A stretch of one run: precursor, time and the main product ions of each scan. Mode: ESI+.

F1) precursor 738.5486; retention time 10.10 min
184.075 <1.5>
304.265 <0.8>
484.329 <0.6>
601.521 <0.9>
738.549 <100.0>

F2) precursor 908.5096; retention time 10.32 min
104.106 <4.7>
246.906 <3.1>
303.987 <5.0>
305.980 <100.0>
306.981 <15.6>
307.984 <4.3>
906.501 <4.2>
908.510 <49.3>

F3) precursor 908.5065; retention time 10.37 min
303.989 <8.1>
305.980 <100.0>
306.982 <19.4>
307.982 <5.3>
906.504 <3.8>
908.508 <46.4>

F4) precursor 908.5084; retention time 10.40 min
104.109 <3.3>
246.907 <3.1>
303.986 <6.4>
305.980 <100.0>
306.983 <22.5>
307.983 <5.3>
906.526 <3.0>
908.507 <50.0>

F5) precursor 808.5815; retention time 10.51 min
86.098 <6.9>
146.981 <84.6>
184.075 <10.8>
207.996 <4.3>
267.264 <2.7>
467.245 <4.3>
603.537 <26.2>
604.537 <16.3>
605.545 <4.7>
625.518 <59.5>
626.522 <30.9>
627.519 <6.5>
749.508 <57.7>
750.516 <35.5>
751.510 <10.0>
806.554 <2.7>
808.582 <100.0>

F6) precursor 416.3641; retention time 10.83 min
122.071 <3.7>
123.081 <3.7>
135.083 <4.9>
150.068 <15.6>
151.076 <100.0>
152.079 <13.8>
165.091 <3.2>
177.092 <4.9>
191.107 <16.3>
205.123 <3.4>
416.364 <22.0>

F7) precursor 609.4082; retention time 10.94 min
310.312 <6.5>
609.410 <100.0>

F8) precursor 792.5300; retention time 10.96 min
184.073 <32.4>
185.073 <12.3>
186.079 <9.2>
483.291 <3.7>
507.291 <2.9>
510.316 <2.8>
511.289 <11.7>
512.303 <3.8>
535.287 <22.4>
536.286 <3.1>
615.495 <7.4>
616.497 <3.8>
789.546 <13.4>
789.661 <2.6>
790.544 <12.2>
790.636 <2.9>
792.529 <100.0>

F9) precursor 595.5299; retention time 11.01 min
85.103 <4.4>
95.085 <5.2>
109.103 <6.8>
121.101 <6.1>
135.118 <7.0>
151.151 <5.5>
239.240 <4.8>
257.247 <8.3>
265.254 <5.9>
310.313 <5.2>
313.273 <100.0>
314.277 <26.4>
339.289 <90.7>
340.294 <27.0>
577.520 <19.3>
578.523 <17.6>

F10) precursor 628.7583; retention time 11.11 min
585.530 <5.4>
628.758 <100.0>

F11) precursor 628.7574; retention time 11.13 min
585.536 <3.9>
626.416 <3.4>
628.757 <100.0>

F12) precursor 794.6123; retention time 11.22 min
638.490 <0.8>
794.610 <100.0>

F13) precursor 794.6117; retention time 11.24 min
794.610 <100.0>
794.755 <0.6>

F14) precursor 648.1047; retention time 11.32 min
647.445 <9.0>
647.764 <11.3>
648.106 <86.1>
648.439 <100.0>

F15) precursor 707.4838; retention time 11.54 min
639.495 <100.0>
640.499 <46.4>
641.500 <10.9>

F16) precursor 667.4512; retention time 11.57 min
651.766 <5.4>
667.452 <100.0>

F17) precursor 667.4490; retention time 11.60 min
666.769 <36.9>
667.104 <49.3>
667.451 <100.0>
667.783 <92.4>

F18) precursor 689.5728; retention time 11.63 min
411.350 <4.8>
439.380 <6.8>
440.379 <6.5>
467.408 <11.9>
468.411 <6.1>
489.388 <6.3>
490.385 <4.9>
667.455 <12.3>
667.786 <14.4>
686.114 <5.8>
686.443 <5.5>
687.119 <5.9>
689.567 <100.0>

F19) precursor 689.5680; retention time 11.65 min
137.133 <5.0>
183.176 <5.9>
411.350 <5.0>
439.373 <10.1>
462.365 <4.8>
467.410 <17.2>
468.416 <12.3>
489.393 <15.2>
490.397 <5.7>
667.454 <22.4>
667.786 <12.3>
668.119 <4.8>
686.789 <5.7>
689.567 <100.0>

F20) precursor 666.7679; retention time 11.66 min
651.434 <11.2>
651.766 <9.5>
652.102 <7.2>
666.770 <100.0>

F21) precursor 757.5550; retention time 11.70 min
184.074 <10.2>
439.380 <4.3>
467.408 <14.3>
489.393 <7.4>
495.442 <3.7>
689.570 <100.0>
690.571 <54.8>
691.579 <17.3>
692.580 <3.7>

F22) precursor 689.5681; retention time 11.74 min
95.084 <1.4>
183.176 <4.1>
383.315 <3.0>
411.345 <2.7>
433.334 <1.5>
439.378 <7.8>
440.378 <3.4>
461.363 <3.4>
467.409 <13.0>
468.408 <4.9>
489.388 <10.3>
490.387 <3.3>
495.443 <2.1>
667.791 <2.3>
686.437 <9.4>
686.794 <3.6>
687.124 <4.3>
687.443 <4.0>
689.568 <100.0>

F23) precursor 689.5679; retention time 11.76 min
127.112 <2.1>
183.175 <4.8>
211.208 <1.6>
383.313 <3.6>
411.342 <3.4>
433.326 <1.5>
439.379 <10.0>
461.356 <5.0>
462.368 <1.8>
467.407 <14.7>
468.419 <3.2>
489.391 <7.9>
490.392 <4.2>
495.438 <2.9>
517.421 <1.6>
686.115 <4.7>
686.440 <33.8>
686.787 <6.7>
687.131 <3.0>
687.442 <11.3>
687.804 <2.0>
689.568 <100.0>

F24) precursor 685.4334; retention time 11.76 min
183.172 <1.6>
411.350 <3.0>
439.378 <6.1>
461.358 <2.5>
467.409 <6.6>
468.407 <1.5>
489.393 <5.2>
683.454 <1.5>
685.435 <100.0>

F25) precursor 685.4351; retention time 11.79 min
183.173 <0.5>
439.378 <1.4>
461.357 <0.5>
467.409 <2.0>
489.394 <1.5>
685.434 <100.0>

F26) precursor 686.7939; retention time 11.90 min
95.085 <8.6>
183.171 <17.6>
211.204 <8.9>
383.313 <24.3>
405.298 <19.7>
411.342 <9.1>
433.326 <13.6>
439.374 <28.7>
461.369 <8.9>
467.409 <53.4>
468.412 <17.2>
489.392 <28.6>
490.395 <11.3>
523.473 <23.6>
524.472 <7.0>
545.453 <6.6>
686.800 <100.0>

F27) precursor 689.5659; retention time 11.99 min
383.314 <3.4>
405.293 <4.7>
467.406 <9.7>
489.394 <5.4>
490.399 <4.6>
523.471 <7.3>
545.442 <3.9>
686.115 <7.2>
686.438 <10.6>
686.801 <96.8>
686.883 <3.3>
687.135 <100.0>
687.469 <61.1>
687.803 <35.7>
689.566 <65.2>

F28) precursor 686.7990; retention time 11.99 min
383.314 <11.8>
405.298 <6.6>
439.376 <4.6>
467.410 <9.7>
489.394 <4.0>
523.471 <4.3>
545.455 <6.9>
559.520 <5.3>
615.495 <43.5>
616.498 <35.6>
617.503 <10.3>
686.799 <100.0>

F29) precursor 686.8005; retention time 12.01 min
383.309 <5.7>
405.289 <3.9>
559.526 <3.9>
615.495 <28.3>
616.495 <8.9>
686.800 <100.0>

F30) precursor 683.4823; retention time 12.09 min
90.978 <3.6>
615.495 <100.0>
616.500 <41.6>
617.500 <5.3>

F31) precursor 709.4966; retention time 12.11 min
641.511 <100.0>
642.513 <48.9>
643.513 <9.0>
705.798 <9.8>
706.137 <17.7>
706.473 <23.3>
706.813 <10.5>
707.148 <5.7>
707.475 <5.1>

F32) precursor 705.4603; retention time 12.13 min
90.980 <3.1>
641.510 <100.0>
642.518 <19.7>
690.131 <3.3>
705.460 <41.4>

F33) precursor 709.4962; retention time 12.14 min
90.978 <4.2>
641.510 <100.0>
642.512 <51.2>
643.518 <7.2>
705.796 <8.4>
706.137 <21.7>
706.482 <23.7>
706.815 <12.5>
707.149 <9.6>
707.459 <7.8>

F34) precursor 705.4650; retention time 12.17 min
226.949 <11.0>
641.510 <27.3>
642.510 <9.6>
705.463 <100.0>

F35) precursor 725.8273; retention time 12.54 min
591.484 <14.2>
603.527 <6.8>
625.515 <8.4>
626.515 <6.7>
723.481 <5.5>
725.826 <100.0>

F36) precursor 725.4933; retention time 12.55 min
591.499 <24.1>
592.498 <11.3>
725.494 <100.0>

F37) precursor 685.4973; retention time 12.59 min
90.977 <4.4>
617.510 <100.0>
618.514 <43.0>
619.515 <12.4>

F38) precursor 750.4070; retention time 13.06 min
226.951 <5.6>
709.379 <100.0>
710.384 <51.3>
711.380 <49.0>
712.384 <19.7>
748.494 <3.1>

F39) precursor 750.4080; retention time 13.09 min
606.553 <3.3>
709.380 <100.0>
710.381 <48.0>
711.381 <52.6>
712.384 <21.1>

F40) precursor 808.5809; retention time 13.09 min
86.098 <9.2>
146.982 <94.8>
184.073 <6.7>
216.922 <6.7>
265.252 <6.5>
603.533 <32.5>
604.534 <14.8>
605.536 <5.5>
625.516 <69.7>
626.517 <35.9>
627.532 <6.7>
749.508 <55.8>
750.515 <30.7>
751.515 <11.1>
765.443 <5.1>
808.580 <100.0>

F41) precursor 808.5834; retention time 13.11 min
86.098 <2.4>
146.982 <66.9>
147.984 <2.8>
158.963 <2.0>
164.993 <2.3>
184.074 <11.1>
207.998 <2.1>
263.236 <2.6>
465.234 <3.9>
466.242 <2.0>
467.258 <2.3>
603.533 <23.1>
604.539 <11.8>
605.532 <2.4>
625.515 <51.9>
626.518 <21.8>
627.521 <5.0>
749.506 <60.4>
750.511 <30.6>
751.514 <4.9>
808.581 <100.0>

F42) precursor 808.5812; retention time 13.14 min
86.096 <3.8>
146.982 <78.2>
184.074 <11.3>
207.996 <4.4>
226.954 <2.6>
465.235 <3.3>
603.535 <27.5>
604.535 <14.0>
625.514 <59.8>
626.520 <25.7>
627.522 <5.1>
749.506 <63.8>
750.511 <28.5>
751.515 <6.5>
808.581 <100.0>

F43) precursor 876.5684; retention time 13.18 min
146.980 <30.6>
200.952 <4.6>
226.954 <8.0>
283.019 <20.4>
286.989 <19.2>
603.537 <12.7>
625.516 <22.9>
626.518 <7.0>
749.508 <38.0>
750.515 <17.0>
751.516 <4.7>
808.580 <100.0>
809.581 <39.2>
810.591 <14.3>

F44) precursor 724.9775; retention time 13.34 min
582.016 <10.7>
602.023 <6.6>
681.955 <9.3>
683.954 <5.5>
701.960 <100.0>
702.965 <15.0>
703.960 <37.3>
704.966 <4.8>
711.957 <20.6>
713.952 <8.2>
724.978 <5.5>

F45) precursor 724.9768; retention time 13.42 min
582.021 <7.5>
602.020 <5.5>
681.954 <12.2>
683.951 <7.7>
701.961 <100.0>
702.960 <16.1>
703.960 <42.2>
704.964 <6.1>
711.957 <24.7>
712.956 <4.2>
713.958 <9.6>
724.981 <4.1>

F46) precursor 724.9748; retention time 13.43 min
582.016 <10.5>
602.021 <5.5>
637.947 <3.8>
681.960 <10.5>
682.957 <3.1>
683.957 <4.8>
701.961 <100.0>
702.962 <15.9>
703.959 <36.3>
704.964 <5.5>
711.958 <32.7>
712.961 <4.9>
713.953 <9.6>
724.974 <9.2>

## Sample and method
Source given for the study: food metagenome
Mass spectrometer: maXis
Sample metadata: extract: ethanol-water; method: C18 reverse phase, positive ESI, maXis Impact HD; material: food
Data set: GFOP - Food - Plate1-26;28
Keywords: Food, Global FoodOmics, GFOP, Beverage
